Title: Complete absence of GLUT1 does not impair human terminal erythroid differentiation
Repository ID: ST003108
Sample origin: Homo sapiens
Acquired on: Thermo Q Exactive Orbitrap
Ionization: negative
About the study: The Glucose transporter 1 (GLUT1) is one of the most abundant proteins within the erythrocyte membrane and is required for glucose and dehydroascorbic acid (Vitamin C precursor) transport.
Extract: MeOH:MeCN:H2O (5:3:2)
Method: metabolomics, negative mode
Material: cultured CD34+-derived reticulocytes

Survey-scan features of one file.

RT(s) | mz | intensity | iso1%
277 | 199.0966 | 1.6e3 | -
277 | 133.0128 | 1.4e3 | -
277 | 155.9457 | 1.3e3 | -
278 | 151.8884 | 2.0e3 | -
278 | 85.0027 | 1.6e3 | -
278 | 116.9582 | 1.5e3 | -
278 | 115.0498 | 1.4e3 | -
278 | 657.1572 | 1.4e3 | -
278 | 362.8910 | 1.9e3 | -
279 | 158.8918 | 1.1e4 | -
279 | 99.0072 | 2.4e3 | -
279 | 140.9846 | 2.4e3 | -
279 | 96.0075 | 2.3e3 | -
279 | 183.1016 | 2.1e3 | -
279 | 207.8972 | 2.0e3 | -
279 | 83.0486 | 2.0e3 | -
279 | 88.0024 | 1.8e3 | -
279 | 116.0702 | 1.6e3 | -
279 | 102.0262 | 1.3e3 | -
279 | 168.9719 | 1.3e3 | -
280 | 130.0859 | 2.0e3 | -
280 | 141.0696 | 1.9e3 | -
280 | 445.0847 | 1.5e3 | -
280 | 209.0036 | 1.5e3 | -
280 | 182.8556 | 1.4e3 | -
281 | 150.8883 | 1.6e4 | -
281 | 152.8853 | 5.4e3 | -
281 | 118.9312 | 2.9e3 | -
281 | 91.0284 | 1.8e3 | -
281 | 278.1839 | 1.8e3 | -
281 | 202.9517 | 1.4e3 | -
281 | 154.0861 | 1.3e3 | -
281 | 224.0313 | 2.0e3 | -
281 | 160.9753 | 1.5e3 | -
282 | 747.1368 | 2.1e3 | -
282 | 340.7955 | 1.5e3 | -
284 | 220.9356 | 2.1e3 | -
284 | 140.9846 | 1.8e3 | -
286 | 224.9331 | 1.5e3 | -
286 | 224.0317 | 1.3e3 | -
286 | 157.0495 | 1.3e3 | -
287 | 202.9519 | 1.7e3 | -
287 | 314.8855 | 1.5e3 | -
287 | 804.1060 | 1.7e3 | -
287 | 284.2673 | 1.6e3 | -
287 | 197.9570 | 1.6e3 | -
287 | 216.0541 | 1.5e3 | -
288 | 240.0636 | 2.5e3 | -
288 | 159.9380 | 1.9e3 | -
288 | 238.8354 | 1.5e3 | -
288 | 136.8975 | 1.4e3 | -
288 | 192.9257 | 1.4e3 | -
288 | 200.9492 | 1.5e3 | -
288 | 143.0336 | 1.4e3 | -
289 | 378.9221 | 1.5e3 | -
289 | 288.9005 | 1.5e3 | -
289 | 140.9768 | 1.4e3 | -
289 | 230.0451 | 1.5e3 | -
290 | 99.0072 | 1.8e3 | -
290 | 685.1697 | 1.6e3 | -
290 | 162.9668 | 9.7e3 | -
290 | 78.9172 | 5.3e3 | -
290 | 184.0475 | 1.6e3 | -
290 | 122.0345 | 1.5e3 | -
290 | 198.8651 | 1.5e3 | -
290 | 668.1420 | 1.4e3 | -
291 | 264.8556 | 1.7e3 | -
291 | 201.1124 | 1.4e3 | -
291 | 208.8480 | 1.4e3 | -
291 | 119.0335 | 1.4e3 | -
291 | 241.8697 | 1.4e3 | -
292 | 144.0733 | 1.5e3 | -
292 | 222.8712 | 1.4e3 | -
292 | 893.1546 | 1.9e3 | -
292 | 258.9207 | 1.7e3 | -
292 | 125.0593 | 1.4e3 | -
293 | 150.8883 | 1.2e4 | -
293 | 122.0233 | 5.3e3 | -
293 | 155.0450 | 1.8e3 | -
293 | 166.9826 | 1.5e3 | -
293 | 231.0212 | 1.4e3 | -
294 | 162.9668 | 1.2e4 | -
294 | 138.0182 | 8.8e3 | -
294 | 140.9846 | 2.4e3 | -
294 | 126.0546 | 1.6e3 | -
294 | 130.0576 | 1.6e3 | -
294 | 253.8656 | 1.4e3 | -
294 | 103.0021 | 1.4e3 | -
294 | 187.1329 | 1.4e3 | -
294 | 99.0072 | 2.0e3 | -
294 | 96.0075 | 1.9e3 | -
295 | 85.0027 | 1.3e3 | -
297 | 248.8948 | 1.5e3 | -
